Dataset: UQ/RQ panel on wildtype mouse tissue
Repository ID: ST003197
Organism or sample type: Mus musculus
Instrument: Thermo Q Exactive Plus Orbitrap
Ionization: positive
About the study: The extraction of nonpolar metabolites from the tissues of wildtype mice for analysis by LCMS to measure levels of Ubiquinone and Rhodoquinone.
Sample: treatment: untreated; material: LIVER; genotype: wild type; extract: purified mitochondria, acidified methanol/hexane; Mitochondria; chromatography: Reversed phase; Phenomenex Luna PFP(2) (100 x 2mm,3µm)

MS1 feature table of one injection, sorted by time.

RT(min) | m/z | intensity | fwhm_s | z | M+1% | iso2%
7.26 | 828.543 | 2.4e4 | 25 | - | - | -
7.26 | 726.454 | 2.1e4 | 3 | - | - | -
7.26 | 868.703 | 2.0e4 | 4 | - | - | -
7.27 | 744.578 | 1.7e4 | 37 | - | - | -
7.32 | 965.727 | 3.8e4 | 14 | - | - | -
7.33 | 928.847 | 5.1e4 | 10 | - | - | -
7.33 | 941.700 | 3.0e4 | 10 | - | - | -
7.33 | 710.513 | 2.1e4 | 44 | - | - | -
7.33 | 732.556 | 2.0e4 | 17 | - | - | -
7.35 | 679.482 | 3.7e4 | 160 | - | - | -
7.35 | 677.475 | 2.4e4 | 23 | - | - | -
7.35 | 661.502 | 2.0e4 | 15 | - | - | -
7.36 | 930.854 | 3.3e4 | 9 | 1 | 48 | -
7.36 | 929.853 | 3.1e4 | 7 | - | - | -
7.36 | 992.746 | 2.2e4 | 14 | - | - | -
7.36 | 810.551 | 1.9e4 | 7 | - | - | -
7.39 | 966.732 | 3.6e4 | 16 | - | - | -
7.39 | 951.769 | 2.6e4 | 9 | - | - | -
7.39 | 751.523 | 1.8e4 | 13 | - | - | -
7.40 | 686.424 | 2.0e4 | 7 | - | - | -
7.43 | 685.413 | 6.0e4 | 4 | - | - | -
7.43 | 967.727 | 3.5e4 | 17 | - | - | -
7.43 | 885.687 | 3.1e4 | 6 | - | - | -
7.43 | 910.676 | 2.7e4 | 5 | - | - | -
7.43 | 865.670 | 2.2e4 | 30 | - | - | -
7.43 | 727.461 | 2.1e4 | 46 | - | - | -
7.43 | 753.511 | 2.1e4 | 33 | - | - | -
7.43 | 785.579 | 2.0e4 | 2 | - | - | -
7.43 | 704.519 | 1.9e4 | 70 | - | - | -
7.43 | 927.733 | 1.8e4 | 7 | - | - | -
7.43 | 659.515 | 1.8e4 | 7 | - | - | -
7.44 | 652.446 | 3.0e4 | 10 | 1 | 58 | 20
7.44 | 730.565 | 2.2e4 | 96 | - | - | -
7.44 | 811.575 | 1.9e4 | 35 | - | - | -
7.44 | 945.725 | 1.7e4 | 9 | - | - | -
7.45 | 810.556 | 2.2e4 | 33 | - | - | -
7.45 | 702.532 | 2.0e4 | 25 | - | - | -
7.46 | 651.452 | 2.3e4 | 18 | - | - | -
7.46 | 879.826 | 2.0e4 | 6 | - | - | -
7.46 | 784.574 | 1.7e4 | 4 | - | - | -
7.46 | 786.599 | 1.7e4 | 55 | - | - | -
7.47 | 748.553 | 1.8e4 | 4 | - | - | -
7.48 | 645.508 | 1.8e4 | 20 | - | - | -
7.52 | 967.712 | 2.0e4 | 8 | - | - | -
7.52 | 926.743 | 1.9e4 | 7 | - | - | -
7.52 | 649.443 | 1.9e4 | 19 | 1 | 40 | -
7.52 | 879.614 | 1.7e4 | 7 | - | - | -
7.52 | 969.731 | 1.7e4 | 10 | 1 | 71 | -
7.53 | 913.709 | 4.0e4 | 23 | - | - | -
7.53 | 935.699 | 3.5e4 | 14 | - | - | -
7.53 | 910.689 | 3.2e4 | 34 | - | - | -
7.53 | 938.725 | 2.2e4 | 14 | - | - | -
7.53 | 792.580 | 2.0e4 | 11 | - | - | -
7.53 | 785.579 | 1.8e4 | 11 | - | - | -
7.53 | 944.720 | 1.8e4 | 18 | - | - | -
7.53 | 788.613 | 1.7e4 | 45 | - | - | -
7.53 | 934.821 | 1.7e4 | 4 | - | - | -
7.53 | 927.727 | 1.7e4 | 9 | - | - | -
7.53 | 705.515 | 1.7e4 | 26 | - | - | -
7.54 | 915.695 | 3.0e4 | 14 | - | - | -
7.54 | 616.466 | 3.0e4 | 198 | - | - | -
7.54 | 870.716 | 2.8e4 | 23 | - | - | -
7.54 | 716.552 | 2.5e4 | 49 | - | - | -
7.54 | 732.556 | 2.2e4 | 41 | - | - | -
7.55 | 780.553 | 1.9e4 | 11 | - | - | -
7.57 | 914.725 | 2.2e4 | 18 | - | - | -
7.59 | 892.682 | 2.5e4 | 27 | - | - | -
7.59 | 601.467 | 1.8e4 | 22 | - | - | -
7.61 | 912.719 | 2.3e4 | 4 | - | - | -
7.62 | 759.576 | 2.1e4 | 17 | - | - | -
7.62 | 767.525 | 1.8e4 | 17 | - | - | -
7.62 | 768.541 | 1.7e4 | 9 | - | - | -
7.62 | 808.568 | 1.7e4 | 9 | - | - | -
7.64 | 835.574 | 1.9e4 | 34 | - | - | -
7.64 | 689.528 | 1.7e4 | 23 | - | - | -
7.65 | 661.505 | 2.0e4 | 28 | - | - | -
7.66 | 615.574 | 6.0e4 | 5 | - | - | -
7.71 | 883.670 | 3.6e4 | 17 | - | - | -
7.71 | 899.745 | 2.6e4 | 9 | - | - | -
7.71 | 936.712 | 2.2e4 | 26 | - | - | -
7.71 | 925.731 | 2.0e4 | 4 | - | - | -
7.71 | 916.682 | 1.9e4 | 6 | - | - | -
7.71 | 748.554 | 1.8e4 | 15 | - | - | -
7.71 | 886.695 | 1.7e4 | 4 | - | - | -
7.72 | 796.545 | 1.8e4 | 6 | - | - | -
7.74 | 669.626 | 2.9e4 | 53 | 1 | 24 | -
7.74 | 780.549 | 2.5e4 | 16 | - | - | -
7.75 | 638.614 | 3.8e4 | 23 | - | - | -
7.75 | 640.593 | 3.1e4 | 94 | - | - | -
7.75 | 784.583 | 2.5e4 | 48 | - | - | -
7.75 | 697.656 | 2.4e4 | 43 | 1 | 26 | -
7.75 | 639.605 | 2.1e4 | 6 | - | - | -
7.75 | 791.537 | 1.8e4 | 4 | - | - | -
7.76 | 939.728 | 2.4e4 | 9 | - | - | -
7.76 | 938.737 | 2.2e4 | 14 | - | - | -
7.76 | 889.666 | 1.8e4 | 17 | - | - | -
7.77 | 879.608 | 2.4e4 | 27 | - | - | -
7.77 | 934.693 | 1.7e4 | 4 | - | - | -
7.78 | 913.713 | 3.7e4 | 20 | - | - | -
7.78 | 935.708 | 3.6e4 | 18 | - | - | -
7.78 | 727.455 | 2.0e4 | 20 | - | - | -
7.78 | 886.708 | 2.0e4 | 10 | - | - | -
7.78 | 908.674 | 1.9e4 | 16 | - | - | -
7.78 | 796.527 | 1.8e4 | 26 | - | - | -
7.78 | 811.569 | 1.7e4 | 8 | - | - | -
7.79 | 890.825 | 2.0e4 | 12 | - | - | -
7.79 | 834.595 | 1.7e4 | 41 | - | - | -
7.80 | 726.456 | 1.8e4 | 28 | - | - | -
7.80 | 645.509 | 1.8e4 | 8 | - | - | -
7.82 | 666.639 | 3.4e4 | 73 | - | - | -
7.82 | 828.545 | 2.7e4 | 31 | - | - | -
7.82 | 793.579 | 1.8e4 | 7 | - | - | -
7.84 | 686.434 | 3.2e4 | 29 | - | - | -
7.84 | 906.867 | 2.3e4 | 14 | - | - | -
7.84 | 881.799 | 1.7e4 | 4 | - | - | -
7.85 | 785.591 | 2.1e4 | 4 | - | - | -
7.87 | 702.523 | 1.7e4 | 6 | - | - | -
7.87 | 649.445 | 1.7e4 | 15 | - | - | -
7.88 | 783.574 | 2.1e4 | 31 | - | - | -
7.88 | 833.576 | 1.7e4 | 21 | - | - | -
7.90 | 832.589 | 2.0e4 | 16 | - | - | -
7.92 | 899.751 | 1.9e4 | 8 | - | - | -
7.93 | 885.697 | 3.2e4 | 30 | - | - | -
7.93 | 945.726 | 2.3e4 | 16 | - | - | -
7.93 | 908.685 | 2.1e4 | 10 | - | - | -
7.93 | 938.719 | 1.9e4 | 12 | - | - | -
7.93 | 751.528 | 1.8e4 | 32 | - | - | -
7.94 | 744.567 | 1.7e4 | 5 | - | - | -
7.95 | 702.535 | 1.9e4 | 7 | - | - | -
7.98 | 870.724 | 2.4e4 | 5 | - | - | -
7.98 | 774.584 | 1.9e4 | 25 | - | - | -
7.98 | 785.585 | 1.8e4 | 8 | - | - | -
7.98 | 886.719 | 1.7e4 | 4 | - | - | -
7.98 | 817.466 | 1.7e4 | 11 | - | - | -
8.00 | 811.568 | 1.7e4 | 5 | - | - | -
8.01 | 809.738 | 2.2e4 | 4 | 1 | 57 | -
8.01 | 881.787 | 2.2e4 | 9 | - | - | -
8.01 | 767.535 | 1.9e4 | 9 | - | - | -
8.02 | 925.767 | 2.3e4 | 3 | - | - | -
8.02 | 871.730 | 2.3e4 | 5 | - | - | -
8.02 | 601.467 | 1.8e4 | 9 | - | - | -
8.02 | 886.702 | 1.8e4 | 13 | - | - | -
8.02 | 866.675 | 1.7e4 | 4 | - | - | -
8.02 | 791.545 | 1.7e4 | 2 | - | - | -
8.03 | 686.545 | 2.2e4 | 14 | - | - | -
8.03 | 784.717 | 2.4e4 | 2 | - | - | -
8.03 | 669.425 | 1.8e4 | 29 | - | - | -
8.03 | 915.684 | 2.4e4 | 1 | - | - | -
8.03 | 629.503 | 1.7e4 | 23 | - | - | -
8.04 | 912.710 | 3.0e4 | 15 | - | - | -
8.04 | 884.683 | 2.7e4 | 38 | - | - | -
8.04 | 871.724 | 2.7e4 | 10 | - | - | -
8.04 | 841.679 | 2.0e4 | 2 | - | - | -
8.04 | 909.686 | 5.9e4 | 31 | - | - | -
8.04 | 867.690 | 5.1e4 | 132 | 1 | 63 | -
8.04 | 610.616 | 4.9e4 | 4 | - | - | -
8.04 | 935.836 | 4.6e4 | 3 | - | - | -
8.04 | 701.409 | 4.2e4 | 30 | - | - | -
8.04 | 885.694 | 3.2e4 | 11 | - | - | -
8.04 | 937.703 | 3.2e4 | 4 | - | - | -
8.04 | 870.716 | 2.8e4 | 7 | - | - | -
8.04 | 939.719 | 2.3e4 | 25 | - | - | -
8.04 | 759.578 | 2.1e4 | 11 | - | - | -
8.04 | 835.579 | 1.9e4 | 13 | - | - | -
8.04 | 686.434 | 2.7e4 | 8 | - | - | -
8.04 | 702.536 | 1.8e4 | 4 | 1 | 67 | -
8.04 | 926.762 | 1.7e4 | 3 | - | - | -
8.05 | 908.670 | 2.3e4 | 3 | - | - | -
8.05 | 810.556 | 2.1e4 | 3 | - | - | -
8.05 | 889.670 | 2.0e4 | 11 | - | - | -
8.05 | 748.556 | 1.9e4 | 11 | - | - | -
8.05 | 753.515 | 1.8e4 | 13 | - | - | -
8.05 | 944.716 | 1.8e4 | 2 | - | - | -
8.05 | 881.652 | 1.9e4 | 3 | - | - | -
8.05 | 934.701 | 1.7e4 | 17 | - | - | -
8.05 | 861.599 | 1.7e4 | 2 | - | - | -
8.06 | 617.471 | 1.7e4 | 9 | - | - | -
8.06 | 731.484 | 2.1e4 | 21 | - | - | -
8.06 | 601.478 | 1.7e4 | 4 | - | - | -
8.07 | 610.632 | 4.6e4 | 1 | - | - | -
8.07 | 953.786 | 2.3e4 | 3 | 1 | 45 | -
8.07 | 810.566 | 1.9e4 | 2 | - | - | -
8.07 | 645.508 | 1.9e4 | 19 | - | - | -
8.08 | 906.872 | 2.0e4 | 2 | - | - | -
8.08 | 731.477 | 1.7e4 | 1 | - | - | -
8.08 | 961.824 | 1.9e4 | 2 | - | - | -
8.09 | 614.489 | 3.0e4 | 70 | - | - | -
8.09 | 744.574 | 1.8e4 | 5 | - | - | -
8.09 | 938.734 | 1.7e4 | 2 | - | - | -
8.09 | 788.611 | 1.9e4 | 7 | - | - | -
8.09 | 841.679 | 1.8e4 | 2 | - | - | -
8.10 | 945.722 | 2.1e4 | 2 | 1 | 59 | 48
8.10 | 937.725 | 2.0e4 | 1 | 1 | 73 | -
8.10 | 889.658 | 2.0e4 | 1 | - | - | -
8.10 | 706.509 | 1.8e4 | 6 | - | - | -
8.10 | 702.519 | 1.7e4 | 1 | - | - | -
8.11 | 937.697 | 2.5e4 | 4 | - | - | -
8.11 | 958.887 | 1.8e4 | 4 | 1 | 58 | -
8.11 | 907.668 | 3.9e4 | 21 | 1 | 62 | -
8.11 | 909.685 | 3.3e4 | 5 | - | - | -
8.11 | 710.513 | 2.2e4 | 32 | - | - | -
8.11 | 780.548 | 2.2e4 | 26 | - | - | -
8.11 | 910.700 | 2.2e4 | 4 | - | - | -
8.11 | 785.588 | 1.9e4 | 13 | - | - | -
8.11 | 841.683 | 1.8e4 | 2 | - | - | -
8.11 | 792.584 | 1.8e4 | 3 | - | - | -
8.11 | 727.457 | 1.7e4 | 3 | 1 | 30 | -
8.11 | 961.836 | 1.7e4 | 1 | - | - | -
8.12 | 881.632 | 2.2e4 | 2 | - | - | -
8.12 | 649.446 | 1.9e4 | 5 | - | - | -
8.12 | 661.504 | 2.0e4 | 8 | - | - | -
8.12 | 967.725 | 1.9e4 | 3 | - | - | -
8.12 | 944.713 | 1.8e4 | 5 | - | - | -
8.12 | 961.825 | 1.7e4 | 3 | - | - | -
8.12 | 614.489 | 2.6e4 | 3 | - | - | -
8.13 | 910.261 | 4.6e4 | 11 | - | - | -
8.13 | 601.469 | 1.7e4 | 4 | - | - | -
8.13 | 931.855 | 4.1e4 | 10 | - | - | -
8.13 | 635.463 | 3.3e4 | 187 | - | - | -
8.13 | 706.500 | 1.7e4 | 1 | - | - | -
8.14 | 759.584 | 1.8e4 | 4 | - | - | -
8.14 | 689.526 | 1.8e4 | 11 | - | - | -
8.14 | 927.757 | 2.6e4 | 3 | - | - | -
8.14 | 723.510 | 2.5e4 | 8 | - | - | -
8.14 | 832.587 | 2.1e4 | 10 | - | - | -
8.14 | 705.510 | 1.9e4 | 14 | - | - | -
8.14 | 898.740 | 2.5e4 | 2 | 1 | 61 | -
8.14 | 911.261 | 2.0e4 | 12 | - | - | -
8.14 | 948.283 | 1.8e4 | 10 | - | - | -
8.15 | 910.791 | 3.8e4 | 3 | - | - | -
8.15 | 870.713 | 2.3e4 | 3 | - | - | -
8.15 | 605.420 | 2.1e4 | 6 | - | - | -
8.15 | 791.542 | 1.9e4 | 2 | - | - | -
8.15 | 759.573 | 1.8e4 | 2 | - | - | -
8.15 | 702.530 | 2.1e4 | 3 | - | - | -
8.15 | 880.621 | 1.9e4 | 3 | - | - | -
8.15 | 811.577 | 1.7e4 | 4 | - | - | -
8.15 | 949.284 | 1.7e4 | 12 | - | - | -
8.16 | 796.547 | 2.0e4 | 2 | - | - | -
8.16 | 744.574 | 1.8e4 | 6 | - | - | -
8.16 | 762.562 | 1.8e4 | 13 | - | - | -
8.16 | 969.730 | 1.7e4 | 3 | - | - | -
8.17 | 810.559 | 2.3e4 | 12 | - | - | -
8.17 | 732.557 | 2.2e4 | 17 | - | - | -
8.17 | 686.534 | 1.9e4 | 2 | - | - | -
8.17 | 710.507 | 1.7e4 | 1 | - | - | -
8.18 | 621.441 | 3.1e4 | 14 | - | - | -
8.18 | 937.700 | 2.6e4 | 6 | - | - | -
8.18 | 614.485 | 2.9e4 | 1 | - | - | -
8.18 | 931.683 | 1.9e4 | 14 | - | - | -
8.18 | 969.743 | 1.9e4 | 4 | - | - | -
8.19 | 905.658 | 1.7e4 | 4 | - | - | -
8.19 | 753.515 | 2.0e4 | 5 | - | - | -
8.19 | 835.580 | 2.2e4 | 9 | - | - | -
8.19 | 934.881 | 2.2e4 | 30 | - | - | -
8.19 | 788.618 | 1.8e4 | 5 | - | - | -
8.19 | 841.678 | 1.8e4 | 2 | - | - | -
8.19 | 914.731 | 1.7e4 | 3 | - | - | -
8.19 | 751.530 | 2.2e4 | 10 | - | - | -
8.19 | 899.751 | 1.9e4 | 2 | - | - | -
8.20 | 911.715 | 4.6e4 | 5 | - | - | -
8.20 | 883.671 | 4.2e4 | 19 | - | - | -
8.20 | 631.552 | 3.4e4 | 33 | - | - | -
8.20 | 941.702 | 3.0e4 | 11 | - | - | -
8.20 | 912.700 | 2.8e4 | 2 | - | - | -
8.20 | 614.488 | 2.6e4 | 1 | - | - | -
8.20 | 753.513 | 1.9e4 | 7 | - | - | -
8.20 | 889.665 | 1.8e4 | 7 | - | - | -
8.20 | 938.714 | 1.7e4 | 3 | - | - | -
8.20 | 731.484 | 1.7e4 | 6 | - | - | -
8.21 | 642.514 | 3.0e4 | 178 | - | - | -
8.21 | 677.482 | 1.9e4 | 28 | - | - | -
8.21 | 932.868 | 2.5e4 | 19 | - | - | -
8.21 | 645.508 | 2.0e4 | 12 | - | - | -
8.21 | 617.473 | 1.7e4 | 2 | - | - | -
8.21 | 927.770 | 3.5e4 | 10 | - | - | -
8.22 | 748.558 | 1.9e4 | 2 | - | - | -
8.22 | 702.537 | 1.7e4 | 2 | - | - | -
8.22 | 808.573 | 2.3e4 | 40 | - | - | -
8.22 | 649.441 | 1.8e4 | 4 | - | - | -
8.22 | 833.583 | 1.7e4 | 5 | - | - | -
8.22 | 911.684 | 3.3e4 | 1 | - | - | -
8.22 | 967.739 | 2.6e4 | 13 | - | - | -
8.22 | 784.600 | 2.1e4 | 2 | - | - | -
8.22 | 945.723 | 1.9e4 | 5 | - | - | -
8.22 | 928.760 | 1.7e4 | 7 | - | - | -
8.23 | 615.573 | 5.8e4 | 1 | - | - | -
8.23 | 905.837 | 4.4e4 | 8 | - | - | -
8.23 | 731.489 | 1.7e4 | 3 | - | - | -
8.23 | 879.607 | 2.1e4 | 4 | - | - | -
8.23 | 727.455 | 1.8e4 | 2 | - | - | -
8.24 | 912.711 | 3.2e4 | 1 | - | - | -
8.24 | 915.691 | 2.9e4 | 15 | - | - | -
8.24 | 871.725 | 2.6e4 | 3 | - | - | -
8.24 | 899.763 | 2.4e4 | 3 | - | - | -
8.24 | 835.585 | 2.2e4 | 5 | - | - | -
8.24 | 881.642 | 2.2e4 | 1 | - | - | -
8.24 | 969.727 | 2.0e4 | 3 | - | - | -
8.24 | 792.577 | 1.9e4 | 4 | - | - | -
8.24 | 914.732 | 1.8e4 | 5 | - | - | -
8.25 | 906.845 | 3.2e4 | 4 | - | - | -
8.25 | 941.697 | 2.5e4 | 2 | - | - | -
8.25 | 939.717 | 2.2e4 | 3 | 1 | 68 | -
8.25 | 881.634 | 2.2e4 | 2 | - | - | -
8.25 | 638.615 | 2.9e4 | 29 | - | - | -
8.26 | 796.530 | 1.7e4 | 8 | - | - | -
8.27 | 661.511 | 1.7e4 | 1 | - | - | -
8.27 | 968.744 | 1.7e4 | 13 | - | - | -
8.27 | 649.443 | 2.0e4 | 5 | - | - | -
8.27 | 938.726 | 1.9e4 | 3 | - | - | -
8.27 | 881.652 | 1.8e4 | 2 | - | - | -
8.27 | 905.663 | 1.7e4 | 3 | - | - | -
8.28 | 682.485 | 2.0e4 | 17 | - | - | -
8.28 | 871.728 | 1.7e4 | 1 | 1 | 72 | -
8.28 | 726.455 | 1.8e4 | 5 | - | - | -
8.29 | 727.462 | 2.0e4 | 10 | - | - | -
8.29 | 834.592 | 2.0e4 | 12 | - | - | -
8.29 | 939.723 | 2.0e4 | 9 | - | - | -
8.29 | 744.575 | 1.8e4 | 8 | - | - | -
8.30 | 906.864 | 2.7e4 | 4 | - | - | -
8.30 | 905.857 | 2.4e4 | 2 | - | - | -
8.30 | 686.545 | 2.1e4 | 43 | - | - | -
8.30 | 870.709 | 2.5e4 | 2 | - | - | -
8.30 | 900.758 | 2.3e4 | 3 | - | - | -
8.31 | 941.707 | 2.6e4 | 4 | - | - | -
8.31 | 661.504 | 2.4e4 | 43 | - | - | -
8.31 | 811.576 | 1.8e4 | 3 | - | - | -
8.31 | 751.525 | 1.7e4 | 3 | - | - | -
8.31 | 605.417 | 1.7e4 | 5 | - | - | -
8.31 | 935.708 | 1.7e4 | 4 | - | - | -
8.32 | 767.533 | 1.8e4 | 15 | - | - | -
8.32 | 746.558 | 1.7e4 | 3 | - | - | -
8.32 | 729.418 | 2.0e4 | 2 | - | - | -
8.32 | 967.715 | 1.8e4 | 10 | - | - | -
8.32 | 601.470 | 1.7e4 | 8 | - | - | -
8.32 | 788.613 | 1.7e4 | 3 | - | - | -
8.33 | 883.775 | 2.8e4 | 8 | 1 | 62 | -
8.33 | 885.676 | 1.9e4 | 2 | - | - | -
8.34 | 621.442 | 3.5e4 | 23 | - | - | -
8.34 | 883.673 | 2.2e4 | 5 | - | - | -
8.34 | 726.455 | 2.0e4 | 8 | - | - | -
8.34 | 944.717 | 1.9e4 | 12 | - | - | -
8.34 | 649.450 | 1.7e4 | 3 | - | - | -
8.34 | 909.800 | 3.2e4 | 2 | - | - | -
8.34 | 617.470 | 1.7e4 | 7 | - | - | -
8.34 | 878.835 | 2.6e4 | 10 | - | - | -
8.34 | 942.711 | 1.9e4 | 6 | - | - | -
8.34 | 704.519 | 1.8e4 | 12 | - | - | -
8.35 | 727.460 | 1.9e4 | 4 | - | - | -
8.35 | 909.688 | 3.9e4 | 3 | - | - | -
8.35 | 883.671 | 2.1e4 | 1 | - | - | -
8.35 | 731.483 | 1.9e4 | 3 | - | - | -
8.35 | 690.525 | 1.9e4 | 32 | - | - | -
8.36 | 899.753 | 4.5e4 | 13 | 1 | 57 | -
8.36 | 871.725 | 2.2e4 | 13 | - | - | -
8.36 | 751.531 | 2.2e4 | 2 | - | - | -
8.36 | 944.726 | 1.7e4 | 3 | - | - | -
8.37 | 810.561 | 2.4e4 | 2 | 1 | 61 | -
8.37 | 881.636 | 2.1e4 | 7 | - | - | -
8.37 | 746.562 | 1.8e4 | 13 | - | - | -
8.37 | 889.667 | 1.7e4 | 4 | - | - | -
8.37 | 907.851 | 1.9e4 | 12 | - | - | -
8.38 | 915.698 | 2.2e4 | 3 | - | - | -
8.39 | 910.702 | 1.8e4 | 1 | - | - | -
8.40 | 682.487 | 1.8e4 | 3 | - | - | -
8.40 | 905.652 | 1.7e4 | 3 | - | - | -
8.40 | 870.716 | 2.3e4 | 14 | - | - | -
8.40 | 669.422 | 1.8e4 | 18 | - | - | -
8.40 | 808.574 | 2.2e4 | 20 | - | - | -
8.41 | 630.626 | 3.1e4 | 2 | - | - | -
8.41 | 727.464 | 1.9e4 | 1 | - | - | -
8.41 | 944.717 | 1.9e4 | 3 | - | - | -
8.41 | 910.677 | 3.2e4 | 2 | - | - | -
8.41 | 906.863 | 3.0e4 | 8 | - | - | -
8.41 | 753.514 | 2.1e4 | 15 | 1 | 29 | -
8.41 | 689.529 | 1.8e4 | 6 | - | - | -
8.41 | 792.565 | 1.7e4 | 6 | - | - | -
8.42 | 915.690 | 2.8e4 | 20 | 1 | 47 | -
8.42 | 785.585 | 1.8e4 | 13 | - | - | -
8.42 | 811.574 | 1.8e4 | 6 | - | - | -
8.42 | 941.710 | 2.9e4 | 13 | - | - | -
8.42 | 832.589 | 2.3e4 | 12 | - | - | -
8.42 | 751.525 | 1.9e4 | 6 | - | - | -
8.42 | 969.727 | 1.7e4 | 5 | - | - | -
8.43 | 660.494 | 2.5e4 | 149 | - | - | -
8.43 | 732.558 | 2.2e4 | 32 | - | - | -
8.43 | 939.719 | 2.0e4 | 3 | 1 | 70 | -
8.43 | 682.485 | 1.8e4 | 14 | - | - | -
8.43 | 829.545 | 1.7e4 | 4 | - | - | -
8.43 | 906.846 | 2.7e4 | 2 | - | - | -
8.43 | 780.548 | 2.5e4 | 17 | - | - | -
8.43 | 881.649 | 2.2e4 | 1 | - | - | -
8.43 | 601.466 | 1.7e4 | 7 | - | - | -
8.44 | 645.507 | 1.8e4 | 25 | - | - | -
8.44 | 635.463 | 3.1e4 | 83 | - | - | -
8.44 | 879.611 | 2.4e4 | 11 | - | - | -
8.44 | 938.726 | 2.4e4 | 5 | - | - | -
8.44 | 835.582 | 2.4e4 | 13 | - | - | -
8.44 | 936.706 | 2.3e4 | 9 | - | - | -
8.44 | 625.400 | 2.5e4 | 113 | - | - | -
